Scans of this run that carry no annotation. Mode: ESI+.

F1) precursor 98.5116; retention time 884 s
(87.0024, 999)|(96.0064, 470)|(97.0071, 388)|(86.0060, 315)|(95.0082, 223)|(78.0011, 170)|(90.9462, 126)

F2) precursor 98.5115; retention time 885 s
(87.0041, 999)|(96.0087, 416)|(97.0115, 337)|(86.0064, 298)|(77.9994, 152)|(87.0316, 109)|(85.0235, 97)|(90.9514, 97)|(96.1139, 73)

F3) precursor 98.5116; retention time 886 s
(87.0033, 999)|(96.0098, 565)|(77.9987, 110)|(79.0186, 88)|(90.0077, 74)|(86.0038, 72)|(87.9098, 60)

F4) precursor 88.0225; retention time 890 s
(77.9974, 999)|(85.5855, 679)

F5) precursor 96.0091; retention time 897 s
(87.0038, 999)|(96.0094, 423)|(86.0057, 132)|(77.9990, 116)

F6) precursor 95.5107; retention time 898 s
(87.0035, 999)|(88.0041, 75)|(77.9977, 74)|(86.0070, 71)|(90.9498, 56)|(78.9994, 44)|(88.9523, 42)|(89.9415, 42)

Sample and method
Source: Citrus sinensis
Acquired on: maXis 4G
Extract: ethanol (100%)
Material: leaf
Study: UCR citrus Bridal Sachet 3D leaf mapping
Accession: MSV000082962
